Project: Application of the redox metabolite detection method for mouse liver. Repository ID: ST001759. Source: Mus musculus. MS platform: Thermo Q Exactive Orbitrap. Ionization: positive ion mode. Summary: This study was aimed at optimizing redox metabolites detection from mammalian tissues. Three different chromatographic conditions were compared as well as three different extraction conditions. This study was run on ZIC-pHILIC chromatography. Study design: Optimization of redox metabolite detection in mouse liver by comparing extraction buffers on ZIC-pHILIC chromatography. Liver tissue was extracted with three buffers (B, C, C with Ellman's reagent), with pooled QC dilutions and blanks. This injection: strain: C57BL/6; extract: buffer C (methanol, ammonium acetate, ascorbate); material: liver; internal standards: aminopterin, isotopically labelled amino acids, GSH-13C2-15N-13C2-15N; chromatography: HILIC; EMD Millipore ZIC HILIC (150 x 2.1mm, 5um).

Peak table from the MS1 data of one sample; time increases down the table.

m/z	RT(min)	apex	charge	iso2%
177.091	0.52	3.7e4	-	-
74.104	0.54	6.6e4	-	-
898.782	0.54	3.6e4	-	-
220.199	0.54	3.2e4	-	-
847.755	0.54	3.1e4	-	-
264.253	0.54	3.1e4	-	-
96.044	0.57	3.3e4	-	-
280.162	0.57	3.0e4	-	-
754.690	0.59	3.2e4	-	-
141.066	0.59	2.4e4	-	-
741.678	0.62	3.0e4	-	-
191.128	0.62	2.9e4	-	-
767.693	0.64	2.7e4	-	-
75.102	0.67	7.4e4	-	-
251.047	0.67	3.3e4	-	-
131.118	0.67	2.7e4	-	-
665.465	0.69	3.2e4	-	-
522.281	0.69	3.2e4	-	-
185.092	0.72	2.4e4	-	-
337.143	0.74	4.0e4	-	-
118.068	0.74	3.8e4	-	-
236.113	0.74	2.8e4	-	-
287.221	0.74	2.6e4	-	-
294.264	0.74	2.6e4	-	-
488.446	0.74	2.5e4	-	-
205.137	0.77	2.9e4	-	-
139.075	0.79	2.7e4	-	-
384.310	0.82	2.7e4	-	-
319.284	0.82	2.4e4	-	-
356.222	0.84	3.0e4	-	-
392.373	0.84	3.0e4	-	-
185.117	0.87	2.6e4	-	-
612.181	0.87	2.4e4	-	-
74.094	0.92	2.5e5	-	-
155.154	0.92	4.9e4	-	-
357.282	0.92	3.8e4	-	-
769.709	0.92	3.4e4	-	-
241.155	0.92	3.0e4	-	-
320.315	0.92	2.5e4	-	-
308.279	0.94	3.9e4	-	-
741.678	0.94	3.2e4	-	-
450.369	0.94	3.0e4	-	-
130.154	0.94	2.9e4	-	-
926.814	0.97	4.4e4	-	-
449.294	0.97	4.3e4	-	-
461.273	0.97	3.5e4	-	-
143.107	0.97	2.7e4	-	-
888.799	0.97	2.6e4	-	-
478.388	0.99	3.5e4	-	-
211.169	1.02	2.9e4	-	-
155.118	1.02	2.9e4	-	-
540.447	1.02	2.8e4	-	-
362.369	1.02	2.6e4	-	-
206.067	1.04	3.5e4	-	-
417.040	1.07	3.1e4	-	-
600.467	1.07	2.8e4	-	-
172.097	1.12	3.4e4	-	-
136.076	1.12	2.4e4	-	-
437.345	1.15	8.4e4	-	-
758.220	1.15	3.6e4	-	-
378.260	1.15	2.5e4	-	-
172.141	1.15	2.5e4	-	-
197.154	1.15	2.4e4	-	-
130.164	1.17	2.6e4	-	-
159.138	1.20	3.6e4	-	-
149.060	1.20	3.3e4	-	-
274.910	1.20	3.3e4	-	-
362.210	1.20	3.2e4	-	-
125.096	1.20	2.9e4	-	-
405.299	1.20	2.5e4	-	-
74.102	1.22	5.8e4	-	-
574.494	1.22	4.1e4	-	-
235.180	1.22	3.0e4	-	-
428.337	1.22	3.0e4	-	-
96.044	1.22	2.6e4	-	-
908.857	1.22	2.5e4	-	-
217.107	1.25	2.9e4	-	-
685.202	1.25	2.8e4	-	-
958.876	1.25	2.8e4	-	-
439.382	1.25	2.7e4	-	-
626.534	1.25	2.7e4	-	-
154.086	1.25	2.7e4	-	-
98.984	1.27	5.8e4	-	-
139.112	1.30	3.5e4	-	-
376.060	1.30	2.7e4	-	-
164.067	1.30	2.5e4	-	-
251.070	1.30	2.5e4	-	-
115.075	1.30	2.4e4	-	-
280.105	1.32	3.2e4	-	-
122.096	1.32	3.1e4	-	-
417.376	1.32	2.7e4	-	-
332.005	1.32	2.7e4	-	-
333.300	1.35	3.0e4	-	-
279.180	1.35	2.7e4	-	-
195.088	1.35	2.4e4	-	-
738.659	1.37	3.4e4	-	-
275.258	1.37	3.0e4	-	-
139.075	1.37	2.8e4	-	-
521.439	1.37	2.7e4	-	-
473.343	1.37	2.5e4	-	-
